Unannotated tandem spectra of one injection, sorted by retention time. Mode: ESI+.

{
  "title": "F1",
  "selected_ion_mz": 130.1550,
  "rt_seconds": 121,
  "mass_to_charge": [130.0022,130.0793,130.1592],
  "intensity": [0.11,0.14,1.00]
}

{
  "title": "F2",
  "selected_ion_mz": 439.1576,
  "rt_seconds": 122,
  "mass_to_charge": [185.0401,259.0836,410.6533,432.2326,433.8460,439.1568],
  "intensity": [0.11,0.11,0.05,0.05,0.07,1.00]
}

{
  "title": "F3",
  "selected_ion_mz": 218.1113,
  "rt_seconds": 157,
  "mass_to_charge": [135.9253,162.0538,179.0004,215.0193,218.1108],
  "intensity": [0.20,0.23,0.27,0.18,1.00]
}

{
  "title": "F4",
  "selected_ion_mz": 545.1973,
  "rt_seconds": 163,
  "mass_to_charge": [221.8619,383.1612,401.2125,446.0629,538.8736,543.6281,545.1902],
  "intensity": [0.11,0.31,0.11,0.08,0.09,0.02,1.00]
}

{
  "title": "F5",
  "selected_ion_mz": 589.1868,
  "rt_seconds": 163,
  "mass_to_charge": [232.0771,233.0716,363.1037,427.1471,589.1914],
  "intensity": [0.26,0.25,0.31,0.27,1.00]
}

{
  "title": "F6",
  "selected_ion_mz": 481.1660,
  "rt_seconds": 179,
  "mass_to_charge": [221.0454,277.0379,294.0918,317.1151,397.1295,481.1678],
  "intensity": [0.09,0.10,0.04,0.14,0.12,1.00]
}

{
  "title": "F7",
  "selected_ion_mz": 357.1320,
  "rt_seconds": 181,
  "mass_to_charge": [137.0631,175.0853,191.0892,203.0943,219.0811,235.0788,249.0860,251.0823,253.1277,263.0695,267.2454,277.0972,282.0933,309.1086,339.1191,357.1362],
  "intensity": [0.25,0.19,0.25,0.21,0.30,0.26,0.22,0.22,0.30,0.19,0.09,0.30,0.25,0.24,0.49,1.00]
}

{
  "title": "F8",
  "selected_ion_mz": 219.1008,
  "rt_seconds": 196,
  "mass_to_charge": [117.0650,131.0822,137.0559,161.0978,174.0659,186.0671,189.0971,196.9370,201.0858,219.0988],
  "intensity": [0.07,0.20,0.06,0.03,0.05,0.07,0.22,0.08,0.11,1.00]
}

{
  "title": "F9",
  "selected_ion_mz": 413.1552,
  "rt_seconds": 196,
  "mass_to_charge": [155.0742,393.0388,395.3637,413.1590],
  "intensity": [0.07,0.17,0.13,1.00]
}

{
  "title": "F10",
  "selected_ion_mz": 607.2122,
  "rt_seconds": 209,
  "mass_to_charge": [110.3837,410.1235,607.2102],
  "intensity": [0.15,0.19,1.00]
}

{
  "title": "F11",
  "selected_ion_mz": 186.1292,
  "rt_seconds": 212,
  "mass_to_charge": [77.0082,83.0828,124.0849,125.0945,127.0933,145.1087,145.1314,162.9455,163.0369,163.1132],
  "intensity": [0.22,0.11,0.16,0.12,0.27,0.23,0.11,0.14,0.14,1.00]
}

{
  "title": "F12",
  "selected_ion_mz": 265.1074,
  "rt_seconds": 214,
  "mass_to_charge": [91.0535,96.0505,117.0674,144.0509,145.0647,173.0610,184.0490,189.0012,190.0615,202.0534,203.0663,205.0838,223.1104,247.0887,256.9378],
  "intensity": [0.15,0.17,0.16,0.12,0.67,0.86,0.12,0.05,0.75,0.12,0.15,1.00,0.21,0.20,0.10]
}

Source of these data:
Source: Rosmarinus officinalis
Mass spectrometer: Maxis II qTOF
This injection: material: stem; setting: plant zone 5; method: Maxis II qTOF
Dataset: Rosmarinus officinalis - Rosemary plant - 3D molecular cartography
Accession: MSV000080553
